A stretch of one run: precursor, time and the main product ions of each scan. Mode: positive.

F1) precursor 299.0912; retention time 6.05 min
91.0564 2
92.0536 3
96.0757 2
98.0683 2
100.0769 4
102.0898 16
107.0338 4
110.0575 2
114.0352 2
122.0438 2
123.0755 4
129.0464 5
252.1681 2
253.0838 5
255.0936 2
266.0066 2
280.0201 2
281.0788 53
282.0916 14
284.1092 4
297.1268 12
299.0885 100

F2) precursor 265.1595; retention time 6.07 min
94.0317 25
95.0586 53
96.0610 37
98.9802 42
103.0548 84
105.0339 100
106.0337 43
107.0675 36
113.0571 32
116.0653 76
117.0589 51
120.0821 99
122.0842 33
130.0549 36
131.0776 36
132.0335 52
136.0790 54
160.0178 27
186.0398 34
221.0614 20
245.1616 17
263.2156 34

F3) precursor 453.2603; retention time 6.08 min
98.0856 20
109.0925 28
112.0849 19
113.0690 100
114.0685 42
120.0334 19
122.0206 24
124.1090 40
126.1166 20
138.0938 24
165.0235 21
227.1429 46
254.0898 20
261.0977 32
264.0730 24
297.1212 22
335.0583 19
337.0376 20
352.0549 21
410.1632 20
437.1387 24
451.1968 31

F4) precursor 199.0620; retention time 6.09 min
91.0413 4
97.0398 11
98.0530 100
99.0582 15
100.0695 37
107.0637 4
108.0428 36
109.0588 11
110.0645 5
111.0483 4
122.0785 4
124.1090 55
125.0687 6
126.0794 10
127.0806 5
128.0536 5
141.1376 20
142.1407 5
154.0748 11
169.1317 8
182.0298 6
197.1288 10

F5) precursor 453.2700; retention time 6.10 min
96.0380 17
97.0559 12
113.0673 100
114.0505 66
115.0896 12
124.1077 30
136.1096 80
151.9767 14
153.1204 13
201.0656 12
227.1346 34
270.0730 13
293.0682 13
329.1875 15
371.0019 13
411.2224 13
421.1543 23
423.1189 16
433.2028 12
434.1768 24
437.1521 45
438.1483 14

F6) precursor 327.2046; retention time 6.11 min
97.0576 6
102.0402 7
107.0549 8
116.0641 7
132.0618 7
188.1089 6
219.0495 6
241.0826 6
258.0315 7
262.1022 8
263.0803 7
267.1077 16
269.1033 11
282.1461 8
283.1199 8
295.1578 16
299.0586 8
303.0900 7
309.1425 11
310.0419 8
311.0964 74
325.0809 100

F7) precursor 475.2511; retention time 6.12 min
97.0512 41
98.0552 35
157.0716 31
254.0474 37
259.0427 38
266.0246 32
277.0657 68
278.1384 43
279.1263 100
289.0396 30
291.2807 29
292.9790 28
297.1263 56
299.0732 64
315.0375 34
381.1083 28
384.0807 32
392.0967 36
410.2021 29
433.1139 61
437.1990 31
473.2241 57

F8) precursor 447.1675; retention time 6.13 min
91.0512 49
107.0430 100
123.1003 61
140.0773 57
147.0934 54
251.0838 54
265.0020 53
284.1352 57
296.0617 57
298.1001 50
305.0986 53
312.0841 59
312.2605 46
315.1582 74
317.2744 49
357.1231 51
363.1630 46
371.1183 71
411.2321 50
412.1288 54
427.2154 59
445.1135 58

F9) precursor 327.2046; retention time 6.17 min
105.0621 9
110.0065 11
115.0432 12
121.0589 13
122.0563 9
129.0431 10
130.0586 12
136.0843 9
265.0735 12
273.1493 9
279.0708 17
280.0778 13
281.1338 10
284.1003 12
291.0485 9
299.0404 9
308.1424 17
309.2586 9
310.1358 9
311.1009 34
317.1118 10
325.0851 100

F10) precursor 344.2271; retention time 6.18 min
96.0310 10
120.0538 9
145.0696 9
149.0363 11
257.0086 12
262.9687 11
267.0354 10
272.1665 10
278.0860 9
279.1081 21
284.0028 12
297.1897 9
310.1107 9
310.9098 9
311.1245 12
313.1147 15
325.1270 12
326.1345 11
327.2007 100
328.2033 27
328.3152 11
342.1448 21

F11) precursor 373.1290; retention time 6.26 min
91.0479 22
101.0380 12
107.0409 14
110.0097 15
117.0350 11
121.0374 15
130.0641 11
268.0797 25
269.0855 23
272.0762 13
288.0954 15
291.1246 14
298.0995 11
310.1153 21
313.1163 22
328.1013 100
329.1158 16
339.1265 12
340.1318 12
355.1623 25
356.1804 17
371.1534 25

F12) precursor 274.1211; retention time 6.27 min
94.0583 5
96.0382 86
97.0383 11
99.0423 9
103.0445 30
115.0543 7
117.0747 5
120.0511 7
121.0650 13
122.0579 8
130.0625 100
132.0930 9
144.0746 5
146.0460 8
150.0617 6
158.0563 5
184.0671 8
254.0858 6
256.1071 14
257.0816 8
272.1202 9
272.2169 5

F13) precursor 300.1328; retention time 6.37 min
98.0536 3
104.0594 3
115.0532 4
118.0522 3
120.0361 4
129.0586 3
133.0294 3
134.0849 3
182.0995 3
223.9887 3
255.1126 48
256.1149 17
260.0797 3
264.0786 3
265.0909 16
274.0678 3
281.0819 5
282.1165 6
283.1053 100
284.1190 15
285.1116 5
298.0954 5

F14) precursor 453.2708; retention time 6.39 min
86.0526 5
94.0607 7
96.0393 7
97.0606 4
111.0895 12
113.0665 4
114.0822 100
115.0818 8
124.1072 48
125.0701 10
126.0517 5
126.1235 12
128.1032 5
136.1094 52
137.1115 5
143.0792 9
153.1385 41
154.1332 8
170.0674 6
181.1350 8
227.1513 20
228.1458 8

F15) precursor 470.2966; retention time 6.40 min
97.0494 4
98.0885 4
111.0839 11
114.0893 38
115.0777 5
120.0744 4
121.0250 6
124.1062 17
125.0728 4
126.1384 5
130.0628 100
131.0678 10
136.1090 4
153.1357 13
227.1324 37
245.1225 4
291.2534 6
308.0787 5
327.0532 4
432.1353 5
449.1404 5
468.1780 8

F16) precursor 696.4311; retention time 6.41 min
153.1389 7
181.1374 9
227.1519 11
453.2698 100
454.2721 32
455.2749 4

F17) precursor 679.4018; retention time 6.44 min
100.0490 18
181.1335 16
227.1411 14
317.0114 15
333.1062 16
423.1308 18
438.1382 17
450.1358 15
451.0909 15
452.0480 47
452.1686 16
453.0328 19
453.2635 100
454.1438 21
454.2800 45
455.1476 28
456.0657 21
457.2070 20
470.0634 20
488.0468 16
493.1146 16
526.1750 20

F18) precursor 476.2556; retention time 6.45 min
105.0321 23
122.0499 14
160.0653 13
249.1228 100
266.0100 12
279.0395 12
281.0653 12
290.1336 58
297.0375 25
312.1648 17
314.0895 12
343.0912 12
345.1113 14
368.0809 17
404.1999 18
407.0968 17
408.2409 13
417.1843 15
433.1002 40
451.1158 38
452.1437 17
474.1369 34

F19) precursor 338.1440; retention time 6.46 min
105.0647 5
109.0582 8
111.1043 7
119.0360 10
129.0744 5
131.0555 5
136.0587 76
137.0509 9
144.0820 6
152.0709 5
274.1024 5
275.1171 6
275.9875 5
279.0821 5
291.1884 5
319.1774 5
320.1229 9
321.1013 10
322.1290 10
333.1418 7
336.1348 19
338.1436 100

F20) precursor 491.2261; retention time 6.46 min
97.0680 23
107.0457 27
111.0225 19
116.0609 27
263.1358 100
264.1321 45
265.0892 60
266.0784 46
267.0791 22
283.1306 21
302.1378 19
314.1287 23
316.2217 20
346.1048 27
349.1661 22
383.0643 35
396.0558 21
446.1465 19
456.0615 22
467.1776 25
475.1563 21
489.1721 23

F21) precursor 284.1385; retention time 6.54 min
105.0572 3
118.0805 3
120.0421 8
124.1061 2
128.1242 2
130.0976 3
136.0555 2
206.0825 4
249.1043 13
250.1012 3
253.9595 2
266.1177 15
267.1108 100
268.1088 19
284.1370 66

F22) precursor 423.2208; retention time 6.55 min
106.0581 48
107.0350 100
110.0768 55
111.0743 93
124.1078 48
141.0662 72
153.1590 64
154.0897 55
169.1256 54
258.1403 48
296.0590 46
306.1099 47
322.1747 51
341.1420 69
363.0924 72
364.0804 72
394.1552 53
404.0791 51
405.1226 58
407.1838 61
409.1227 54
421.1661 47

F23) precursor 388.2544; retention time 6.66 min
89.0417 6
111.0325 9
121.0225 6
129.0711 6
149.0178 6
149.0844 6
169.0840 7
200.0834 6
256.0760 9
282.1139 7
283.1537 7
323.1208 7
327.2008 31
345.1122 9
353.2349 7
369.1706 6
370.1526 9
371.2237 100
372.1037 6
372.2132 24
373.1256 7
386.1598 9

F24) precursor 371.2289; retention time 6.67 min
97.0580 43
103.0507 41
120.0358 40
123.0728 60
125.1064 43
273.0621 45
284.9846 56
301.0365 100
303.0432 44
304.1138 40
311.0484 56
313.0451 45
314.0327 73
314.1407 40
329.0379 78
336.1136 40
337.0882 64
343.0375 41
354.1227 61
355.0977 72
369.1148 45
369.3312 59

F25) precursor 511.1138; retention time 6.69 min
102.0467 32
108.0536 31
259.1219 41
265.1046 32
267.0707 47
277.1047 40
280.9966 31
283.0898 63
284.0735 63
285.0610 92
301.0284 100
302.0372 39
311.1330 33
312.1546 35
316.1285 33
322.0896 33
329.1463 33
336.2258 44
398.1804 39
449.1008 35
495.2857 41
509.2011 76

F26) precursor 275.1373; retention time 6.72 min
94.0498 15
95.0774 9
103.0487 67
105.0725 21
107.0539 13
111.0592 11
117.0723 13
118.0571 12
120.0666 17
123.0568 16
124.0725 10
130.0711 17
131.0366 15
133.0643 17
134.0588 12
140.0520 12
255.1008 10
257.1930 14
259.0768 23
273.1088 37
273.2159 8
275.1396 100

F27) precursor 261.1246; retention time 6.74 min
91.0495 8
93.0616 4
95.0555 3
98.0410 2
102.0484 3
103.0491 71
104.0518 10
115.0536 3
120.0779 100
121.0777 14
126.0404 3
128.0520 2
261.1218 33

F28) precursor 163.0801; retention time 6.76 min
104.0404 68
105.0662 46
106.0669 40
117.9692 22
120.0390 100
127.0340 46
129.0692 48
133.0546 35
137.8456 15

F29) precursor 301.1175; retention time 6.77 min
105.0591 4
115.0578 2
120.0702 6
167.0666 2
254.1103 3
256.1081 3
261.1142 8
265.0941 19
266.0963 8
282.0613 6
283.1049 100
284.1044 23
285.1212 9
299.1270 6
301.1144 48

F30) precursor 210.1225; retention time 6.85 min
89.0282 5
91.0468 100
92.0505 18
95.0429 27
98.0540 30
103.0458 6
104.0438 4
106.0700 5
107.0432 31
108.0496 9
109.0284 5
115.0507 21
118.0318 3
119.0464 57
120.0521 6
122.0789 3
130.0629 6
136.0445 3
140.0486 3
151.0749 80
169.0708 5
208.1024 3

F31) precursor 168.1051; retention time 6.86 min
95.1164 2
97.0145 11
107.0490 11
109.0836 10
111.0384 2
113.0436 10
114.0390 7
115.0492 100
116.0603 14
117.9073 3
118.0821 7
121.1110 9
132.9440 5
166.1000 8

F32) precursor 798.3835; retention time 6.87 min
120.0840 5
261.1212 100
262.1230 27
263.1247 3
283.1024 3
521.2342 35
522.2369 18
523.2446 4
540.1606 2

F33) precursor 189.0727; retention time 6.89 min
89.0228 27
91.0483 14
92.0033 5
94.0577 14
102.0300 17
105.0227 9
110.9798 12
113.0546 9
114.0304 11
114.9730 10
115.0445 24
116.0450 100
117.0468 20
117.8989 4
118.0591 5
123.0556 12
127.9824 4
128.0530 26
134.0566 6
137.0484 11
144.0416 15
172.0367 38

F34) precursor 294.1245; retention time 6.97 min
91.0420 19
94.0586 32
95.9993 18
98.0152 17
103.0319 14
106.0563 14
108.0261 17
118.0337 14
120.0431 16
122.0478 31
130.0577 31
164.0493 14
167.0521 22
259.0950 14
263.1293 15
266.1163 15
267.1347 15
276.1161 20
277.1035 20
279.0922 15
292.1705 22
294.1208 100

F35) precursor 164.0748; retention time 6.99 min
89.0276 3
91.0473 9
92.0399 3
94.0269 9
95.0312 100
96.0347 24
97.0364 3
108.0425 21
109.0481 4
112.0375 8
117.0530 12
120.0414 49
121.0485 26
122.0548 11
127.0242 3
133.0576 3
134.0572 2
136.0796 8
146.0627 7
149.0434 3

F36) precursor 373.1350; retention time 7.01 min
99.0828 5
107.0407 9
108.0539 5
109.0575 8
112.0252 5
121.0480 8
122.0642 11
123.0741 69
137.0840 6
164.0764 23
263.1514 5
275.1533 22
293.1623 100
294.1632 38
312.1056 7
315.1223 7
318.0839 5
327.1284 5
328.1140 6
355.1192 8
371.1069 6
373.1358 98

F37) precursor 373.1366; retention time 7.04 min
96.0553 2
97.0686 3
103.0512 3
110.0781 3
118.0552 4
121.0518 9
122.0681 9
123.0741 56
124.0783 6
131.0746 3
136.0772 4
151.0922 2
164.0686 7
265.0592 2
275.1481 6
293.1587 100
294.1612 20
295.1385 3
357.1053 4
369.9058 2
371.1721 6
373.1387 83

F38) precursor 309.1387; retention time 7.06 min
91.0496 3
95.0290 2
102.0729 3
112.0621 2
113.0278 3
122.0713 5
123.0773 12
130.1619 2
136.0654 3
177.1324 2
221.2366 3
262.1030 3
263.1411 5
264.0190 2
264.1664 2
265.1142 5
283.1153 3
286.0797 3
292.0656 2
293.1100 4
307.1227 7
309.1353 100

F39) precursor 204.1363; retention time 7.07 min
92.0149 6
103.0490 2
109.0455 11
119.0319 61
120.0404 11
136.0595 100
137.0502 13
148.0580 10
149.0561 3

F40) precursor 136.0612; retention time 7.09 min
91.0488 82
92.0387 19
94.0325 15
120.0403 100

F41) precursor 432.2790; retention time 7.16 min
115.0502 4
133.0845 9
136.0942 4
212.1484 4
265.1631 7
282.1244 13
289.0895 4
300.1337 11
309.0832 5
314.1570 4
318.1344 4
320.1017 4
327.1950 5
328.2210 4
371.2267 17
388.1240 5
397.2431 4
413.1538 4
415.2506 100
416.2489 14
417.2589 6
430.1651 6

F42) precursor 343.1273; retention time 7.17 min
106.0584 2
119.1028 2
124.0628 3
136.0732 2
271.1254 2
273.1181 2
282.9991 3
283.0641 2
284.1375 2
296.1657 2
297.0832 2
299.0944 2
300.1449 2
307.1514 2
324.1772 2
325.1111 4
326.1279 5
326.2282 2
326.9691 2
330.1186 2
341.1386 6
343.1295 100

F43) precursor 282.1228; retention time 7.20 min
91.0462 60
93.0386 47
99.0802 55
102.0358 45
108.0765 47
111.0711 63
120.1118 47
121.0777 44
130.0547 74
134.0955 47
154.0682 73
194.0265 40
204.0924 45
243.0570 47
253.0985 56
263.0978 42
264.0736 47
265.0761 47
266.0984 99
267.1023 100
280.0973 68
280.2314 53

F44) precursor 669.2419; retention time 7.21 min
300.1364 7
324.0285 3
333.0670 3
345.0967 5
363.0807 5
386.1318 5
409.0203 4
411.1813 3
412.1405 3
414.1711 3
415.1536 33
416.1668 8
432.1779 11
433.1797 4
434.1710 3
458.1466 7
459.1826 4
650.2835 3
651.2261 100
652.2280 85
653.2189 23
669.2358 12

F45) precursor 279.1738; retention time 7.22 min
96.0338 17
97.0283 30
103.0518 100
104.0421 30
117.0326 17
119.0540 34
120.0371 21
121.0195 64
124.0816 26
130.0606 31
133.0729 29
134.0825 30
143.0599 35
146.0558 24
168.0892 37
192.9859 27
234.1372 22
252.0626 22
260.0156 18
260.1523 19
263.9905 27
277.0831 47

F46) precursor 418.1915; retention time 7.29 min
104.0517 1
112.1061 2
118.0536 1
120.0734 2
137.0204 9
142.0820 1
255.1137 2
261.1146 2
262.1111 1
265.1632 2
282.1815 18
283.1846 3
284.1815 1
288.0792 1
314.0353 1
317.0369 3
355.1734 1
356.1096 2
357.1068 2
400.1827 2
416.1229 2
418.1935 100

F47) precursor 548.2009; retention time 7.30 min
102.0408 18
120.0828 24
121.0814 18
261.1164 100
269.0751 26
280.1050 23
283.0988 60
284.1046 24
285.1031 44
286.1219 17
287.0923 60
288.0720 64
289.0937 42
291.1002 32
291.2528 20
312.1446 18
325.1300 18
333.0503 52
356.0649 36
357.0680 22
383.1620 21
545.2565 27

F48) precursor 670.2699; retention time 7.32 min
261.1226 4
262.1409 3
280.0931 6
299.1059 3
317.0742 4
318.0893 3
345.0885 4
358.0981 4
387.1237 5
412.1743 4
414.1707 3
415.1428 31
416.1527 12
432.1764 15
433.1930 8
458.1768 7
472.1583 3
651.2253 100
651.8867 3
652.2277 45
653.2323 20
654.2083 6

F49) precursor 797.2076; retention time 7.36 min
120.8763 23
213.9234 28
261.1104 27
276.9637 26
280.1090 32
302.9908 26
316.0478 24
332.9657 31
333.0586 82
334.0399 98
356.0654 47
357.0696 37
397.0933 43
421.0645 26
448.1364 24
519.0775 70
537.0902 100
538.1036 58
540.1390 60
579.1185 24
581.1694 26
687.0997 24

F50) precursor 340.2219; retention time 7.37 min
91.0463 16
92.0292 11
100.9946 6
103.0337 6
107.0625 7
112.0811 6
113.1132 10
120.0405 23
131.1157 6
136.0679 10
148.1035 6
263.1235 6
273.1118 6
279.0956 8
305.1016 7
319.0161 7
322.0771 13
322.1650 13
323.0887 7
323.1972 7
338.1418 20
340.2219 100

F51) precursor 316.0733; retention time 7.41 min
110.0599 3
130.0596 5
140.0425 2
144.0877 3
169.0806 3
265.0857 2
266.1025 3
270.0854 100
271.0946 25
283.1073 85
284.1091 16
299.1382 2
314.1779 5
316.0755 57

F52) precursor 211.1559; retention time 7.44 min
86.0887 7
94.0616 9
97.0488 8
98.0521 51
109.0071 25
109.0784 7
110.0568 15
112.0252 9
114.0879 100
115.0529 54
121.0772 7
125.0634 10
127.0825 10
135.0928 12
137.0790 7
138.1250 39
153.0659 13
154.0754 22
155.0768 7
155.1528 14
163.1276 7
183.1553 7

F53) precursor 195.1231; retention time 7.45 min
93.0496 3
94.0565 11
95.0512 5
96.0629 6
106.0640 6
107.0571 43
108.0662 24
109.0743 4
112.0307 4
119.0553 3
120.0623 4
121.0733 61
122.0800 43
123.0880 87
124.0902 8
133.0747 8
135.0902 16
136.0983 6
139.0853 5
149.1079 100
150.1131 12
177.1076 4

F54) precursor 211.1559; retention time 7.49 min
86.0933 7
94.0598 7
96.0723 8
97.0526 10
98.0508 58
99.0642 8
108.0756 10
109.0823 15
110.0649 7
112.0225 10
113.0674 7
114.0885 100
115.0552 13
125.0647 15
126.0463 7
127.0854 8
137.0678 5
138.1264 32
153.0669 13
154.0773 23
155.1560 11
183.1465 15

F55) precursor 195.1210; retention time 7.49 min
94.0564 9
95.0556 8
96.0657 5
105.0496 3
106.0639 3
107.0564 38
108.0669 20
109.0739 4
120.0598 3
121.0721 59
122.0785 32
123.0881 80
124.0905 7
133.0740 9
134.0799 3
135.0883 22
136.0941 9
139.0822 4
149.1074 100
150.1102 11
177.1017 6
195.1195 4

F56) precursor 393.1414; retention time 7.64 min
66.9285 3
91.0535 3
123.0793 4
128.0457 3
134.0515 3
149.0476 3
252.0412 2
259.0761 17
276.0407 3
282.0893 5
290.1131 3
309.0810 3
311.0543 5
321.2058 3
329.1057 3
349.1720 3
358.1402 3
375.1226 6
376.1373 3
377.1513 3
391.1333 4
393.1404 100

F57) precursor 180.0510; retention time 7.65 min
92.0337 23
96.0536 26
103.0514 22
104.0424 26
105.0441 21
106.0583 17
108.0768 26
109.0681 25
111.0396 40
111.0912 29
115.0459 44
117.0593 100
120.0350 20
121.0137 58
121.0774 29
122.0078 29
135.0861 54
142.0616 16
148.0156 73
149.0196 37
163.0572 14
164.0103 11

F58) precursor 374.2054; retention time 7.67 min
100.0684 26
105.0502 22
112.0703 21
115.0438 22
120.0414 49
123.0726 23
132.0642 33
137.0684 25
263.1181 21
267.0769 24
277.1528 76
283.1087 23
293.1589 24
294.1785 41
309.1966 33
328.0977 20
355.1792 57
356.1781 34
357.0600 23
359.1246 26
372.0328 25
372.1577 100

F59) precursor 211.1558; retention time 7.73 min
86.0882 5
97.0416 10
98.0533 100
99.0594 8
108.0779 4
109.0779 5
110.0607 4
112.0207 5
114.0874 31
115.0612 4
125.0683 7
126.0599 3
127.0816 6
137.0708 5
138.1268 31
139.1269 3
140.0468 5
153.0641 7
154.0702 14
155.0797 3
155.1526 11
183.1512 10

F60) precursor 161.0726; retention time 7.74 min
93.0295 22
105.0498 22
108.0368 9
119.0330 25
120.0428 100
134.0580 38
144.0818 30

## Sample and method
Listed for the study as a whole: Salinispora, Pseudomonas stutzeri, Pseudomonas plecoglossicida, Bacillus velezensis
Instrument: micrOTOF-Q II
Preparation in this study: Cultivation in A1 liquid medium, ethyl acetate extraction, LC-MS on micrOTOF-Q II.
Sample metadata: material: culture extract; extract: ethyl acetate; medium: A1 liquid medium
Title: Dataset Creation from GNPS Molcular Networking - LOTE03
Tags: Marine, Bacteria
